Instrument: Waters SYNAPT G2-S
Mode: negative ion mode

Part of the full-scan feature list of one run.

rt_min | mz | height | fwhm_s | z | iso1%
0.70 | 949.935 | 3.5e2 | 49 | - | -
1.29 | 715.689 | 3.8e2 | 40 | - | -
1.82 | 949.934 | 3.7e2 | 79 | - | -
1.87 | 381.358 | 3.6e2 | 99 | - | -
2.05 | 313.275 | 2.9e2 | 26 | - | -
2.15 | 341.319 | 8.7e2 | 18 | - | -
2.15 | 723.714 | 4.2e2 | 55 | - | -
2.25 | 949.939 | 3.3e2 | 29 | 1 | 74
2.30 | 271.328 | 2.9e2 | 29 | - | -
2.40 | 466.456 | 2.9e2 | 64 | - | -
2.48 | 355.278 | 8.5e2 | 90 | - | -
2.48 | 235.189 | 5.7e2 | 61 | - | -
2.53 | 221.168 | 4.3e2 | 139 | - | -
2.53 | 313.277 | 3.4e2 | 35 | - | -
2.58 | 465.452 | 6.8e2 | 105 | - | -
2.58 | 299.364 | 3.1e2 | 108 | - | -
2.68 | 501.471 | 8.7e2 | 70 | 1 | 36
2.73 | 255.327 | 9.7e2 | 102 | 1 | 22
2.84 | 327.297 | 7.9e2 | 47 | 1 | 37
2.84 | 383.317 | 7.0e2 | 32 | - | -
2.84 | 966.930 | 4.9e2 | 99 | - | -
2.84 | 384.322 | 3.5e2 | 21 | - | -
3.02 | 180.886 | 1.4e3 | 626 | - | -
3.02 | 136.873 | 4.8e2 | 96 | - | -
3.02 | 114.947 | 3.1e2 | 446 | - | -
3.07 | 224.808 | 5.8e2 | 305 | - | -
3.17 | 249.810 | 4.4e2 | 169 | - | -
3.17 | 838.420 | 3.6e2 | 15 | - | -
3.22 | 178.888 | 2.9e3 | 640 | - | -
3.45 | 327.177 | 1.1e3 | 765 | - | -
3.45 | 393.159 | 9.1e2 | 955 | - | -
3.45 | 262.075 | 5.2e2 | 455 | - | -
3.45 | 335.183 | 3.6e2 | 119 | - | -
3.45 | 187.104 | 3.5e2 | 69 | - | -
3.50 | 326.182 | 4.2e3 | 710 | - | -
3.50 | 1063.553 | 4.6e2 | 35 | - | -
3.50 | 207.075 | 3.6e2 | 151 | - | -
3.50 | 365.190 | 3.2e2 | 76 | - | -
3.55 | 363.211 | 3.5e2 | 32 | - | -
3.55 | 408.177 | 3.0e2 | 130 | - | -
3.55 | 256.238 | 3.0e2 | 84 | - | -
3.60 | 339.194 | 2.5e4 | 661 | 1 | 19
3.60 | 788.914 | 4.6e2 | 136 | - | -
3.60 | 267.145 | 3.1e2 | 111 | - | -
3.60 | 716.422 | 3.1e2 | 87 | - | -
3.65 | 941.562 | 6.3e2 | 369 | 1 | 47
3.65 | 381.234 | 4.5e2 | 96 | - | -
3.65 | 377.263 | 3.3e2 | 90 | - | -
3.65 | 384.150 | 3.0e2 | 235 | - | -
3.65 | 361.156 | 3.0e2 | 55 | - | -
3.70 | 714.426 | 5.9e2 | 61 | - | -
3.70 | 367.221 | 4.7e2 | 122 | 1 | 36
3.70 | 477.304 | 4.5e2 | 69 | - | -
3.70 | 299.184 | 3.1e2 | 93 | - | -
3.75 | 473.261 | 4.2e2 | 128 | 1 | 44
3.75 | 395.248 | 2.9e2 | 81 | - | -
3.75 | 383.306 | 2.9e2 | 142 | - | -
3.93 | 611.271 | 3.7e2 | 55 | - | -
3.98 | 515.303 | 4.2e2 | 119 | - | -
4.03 | 502.293 | 1.0e3 | 84 | - | -
4.03 | 322.209 | 3.0e2 | 84 | - | -
4.08 | 255.234 | 1.5e3 | 119 | - | -
4.08 | 397.214 | 4.1e2 | 206 | - | -
4.08 | 382.166 | 3.0e2 | 52 | - | -
4.13 | 283.264 | 2.5e3 | 136 | 1 | 24
4.13 | 315.178 | 3.0e2 | 232 | - | -
4.18 | 168.997 | 1.5e3 | 762 | - | -
4.18 | 491.335 | 3.4e2 | 145 | - | -
4.18 | 365.226 | 3.0e2 | 142 | - | -
4.23 | 206.978 | 8.4e2 | 192 | - | -
4.28 | 940.566 | 7.2e2 | 206 | - | -
4.28 | 962.566 | 3.6e2 | 82 | - | -
4.33 | 949.597 | 4.6e2 | 35 | 1 | 80
4.33 | 267.158 | 4.2e2 | 81 | - | -
4.46 | 491.319 | 4.9e2 | 96 | - | -
4.46 | 658.356 | 3.5e2 | 52 | - | -
4.51 | 363.212 | 3.4e2 | 139 | - | -
4.56 | 1064.566 | 3.2e2 | 37 | - | -
4.61 | 714.425 | 7.2e2 | 87 | - | -
4.61 | 962.566 | 3.7e2 | 350 | - | -
4.66 | 385.182 | 3.3e2 | 157 | - | -
4.72 | 838.417 | 7.0e2 | 306 | - | -
4.77 | 397.319 | 3.7e2 | 101 | - | -
5.00 | 666.014 | 3.6e2 | 35 | - | -
5.05 | 1063.553 | 5.7e2 | 128 | - | -
5.05 | 412.178 | 4.2e2 | 124 | - | -
5.20 | 1063.555 | 5.2e2 | 84 | - | -
5.25 | 365.189 | 3.1e2 | 29 | - | -
5.30 | 327.183 | 7.4e2 | 55 | - | -
5.43 | 201.044 | 6.4e2 | 629 | - | -
5.58 | 942.569 | 2.9e2 | 58 | - | -
5.63 | 304.911 | 3.0e2 | 130 | - | -
5.68 | 425.349 | 4.2e2 | 18 | - | -
5.73 | 174.010 | 7.0e2 | 623 | - | -
5.91 | 949.590 | 5.9e2 | 186 | 1 | 59
6.01 | 967.582 | 3.3e2 | 343 | - | -
6.01 | 155.961 | 2.9e2 | 40 | - | -
6.06 | 173.090 | 3.0e2 | 458 | - | -
6.21 | 1064.555 | 4.4e2 | 483 | 1 | 37
6.34 | 230.990 | 4.3e2 | 32 | - | -
6.44 | 740.439 | 7.1e2 | 669 | - | -
6.44 | 439.362 | 3.8e2 | 15 | - | -
6.44 | 328.179 | 3.2e2 | 58 | - | -
6.54 | 939.569 | 7.7e2 | 52 | - | -
6.54 | 367.217 | 3.2e2 | 21 | - | -
6.82 | 737.430 | 4.0e2 | 294 | 1 | 34
6.82 | 298.154 | 3.3e2 | 267 | - | -
6.88 | 294.948 | 3.4e2 | 162 | - | -
7.23 | 491.334 | 3.2e2 | 174 | - | -
7.31 | 187.049 | 3.8e2 | 669 | - | -
7.31 | 724.458 | 3.0e2 | 29 | - | -
7.36 | 940.566 | 5.8e2 | 90 | - | -
7.41 | 395.233 | 3.0e2 | 26 | - | -
7.56 | 942.565 | 3.4e2 | 148 | - | -
7.61 | 178.985 | 3.1e2 | 29 | - | -
7.66 | 639.407 | 3.8e2 | 110 | 1 | 49
7.79 | 175.967 | 3.2e2 | 293 | - | -
7.89 | 839.417 | 3.1e2 | 454 | 1 | 36
8.04 | 940.566 | 6.4e2 | 289 | - | -
8.14 | 313.165 | 3.0e2 | 55 | - | -
8.19 | 805.347 | 4.3e2 | 684 | - | -
8.19 | 212.984 | 3.6e2 | 47 | - | -
8.52 | 966.579 | 5.5e2 | 678 | - | -
8.52 | 487.281 | 3.4e2 | 426 | - | -
8.52 | 258.056 | 3.0e2 | 174 | - | -
8.63 | 942.565 | 3.4e2 | 148 | - | -
8.81 | 183.020 | 2.9e2 | 32 | - | -
8.91 | 714.428 | 7.2e2 | 29 | - | -
8.96 | 1063.554 | 5.2e2 | 177 | - | -
8.96 | 235.929 | 2.9e2 | 32 | - | -
9.01 | 715.422 | 7.6e2 | 448 | - | -
9.01 | 367.349 | 3.0e2 | 110 | - | -
9.11 | 243.971 | 4.6e2 | 449 | - | -
9.34 | 180.998 | 4.1e2 | 29 | - | -
9.54 | 581.492 | 4.6e2 | 93 | - | -
9.59 | 736.427 | 6.5e2 | 643 | - | -
9.87 | 155.961 | 3.0e2 | 350 | - | -
10.20 | 126.915 | 5.5e2 | 338 | - | -
10.20 | 942.563 | 3.1e2 | 274 | - | -
10.30 | 724.453 | 3.8e2 | 486 | - | -
10.30 | 231.935 | 3.3e2 | 286 | - | -
10.45 | 473.261 | 3.7e2 | 261 | - | -
10.68 | 124.051 | 3.0e2 | 61 | - | -
10.79 | 202.000 | 3.2e2 | 145 | - | -
10.84 | 159.989 | 2.9e2 | 24 | - | -
10.99 | 949.595 | 5.1e2 | 58 | - | -
11.04 | 327.184 | 5.7e2 | 32 | - | -
11.09 | 146.971 | 2.0e3 | 839 | - | -
11.09 | 640.584 | 5.5e2 | 69 | 1 | 48
11.09 | 357.154 | 2.9e2 | 177 | - | -
11.22 | 119.987 | 3.1e2 | 84 | - | -
11.32 | 295.174 | 3.0e2 | 366 | - | -
11.37 | 57.988 | 6.1e2 | 162 | - | -
11.37 | 341.102 | 4.1e2 | 43 | - | -
11.37 | 103.988 | 3.4e2 | 64 | - | -
11.47 | 431.168 | 2.9e2 | 78 | - | -
11.65 | 941.569 | 5.0e2 | 29 | - | -
11.75 | 477.302 | 3.2e2 | 96 | - | -
11.90 | 967.581 | 3.6e2 | 148 | - | -
11.95 | 130.977 | 1.5e3 | 858 | - | -
12.00 | 487.281 | 3.7e2 | 212 | - | -
12.05 | 263.167 | 3.6e2 | 29 | - | -
12.05 | 839.418 | 3.2e2 | 87 | - | -
12.43 | 611.272 | 3.8e2 | 98 | - | -
12.61 | 327.183 | 6.4e2 | 58 | - | -
12.61 | 1064.561 | 3.8e2 | 23 | - | -
12.77 | 741.441 | 4.4e2 | 643 | - | -
13.10 | 178.956 | 3.0e2 | 90 | - | -
13.30 | 287.066 | 3.4e2 | 12 | - | -
13.35 | 311.165 | 6.0e3 | 791 | 1 | 21
13.35 | 341.193 | 1.3e3 | 684 | - | -
13.35 | 183.018 | 4.6e2 | 64 | - | -
13.35 | 238.076 | 3.0e2 | 40 | - | -
13.35 | 331.115 | 3.0e2 | 73 | - | -
13.40 | 325.179 | 2.2e4 | 701 | - | -
13.40 | 407.173 | 1.1e3 | 238 | 1 | 28
13.40 | 135.981 | 3.0e2 | 64 | - | -
13.45 | 473.261 | 1.0e3 | 154 | - | -
13.45 | 353.206 | 9.2e2 | 55 | 1 | 33
13.45 | 351.211 | 4.0e2 | 370 | - | -
13.45 | 395.248 | 3.8e2 | 105 | - | -
13.45 | 425.243 | 3.3e2 | 23 | - | -
13.45 | 365.189 | 3.3e2 | 58 | - | -
13.45 | 304.911 | 3.1e2 | 119 | - | -
13.50 | 321.206 | 1.5e3 | 148 | 1 | 21
13.50 | 505.311 | 7.1e2 | 75 | - | -
13.50 | 381.233 | 7.0e2 | 44 | - | -
13.50 | 367.221 | 6.8e2 | 49 | - | -
13.50 | 421.211 | 4.4e2 | 139 | - | -
13.50 | 363.211 | 4.2e2 | 116 | - | -
13.50 | 349.196 | 3.5e2 | 142 | - | -
13.50 | 449.274 | 3.0e2 | 29 | - | -
13.50 | 559.405 | 2.9e2 | 72 | - | -
13.50 | 517.165 | 2.9e2 | 49 | - | -
13.58 | 501.289 | 9.3e3 | 38 | 1 | 33
13.58 | 174.964 | 6.7e3 | 881 | - | -
13.58 | 695.498 | 1.9e3 | 81 | 1 | 44
13.58 | 299.257 | 1.0e3 | 84 | - | -
13.58 | 337.198 | 8.7e2 | 376 | 1 | 27
13.58 | 307.191 | 7.1e2 | 376 | - | -
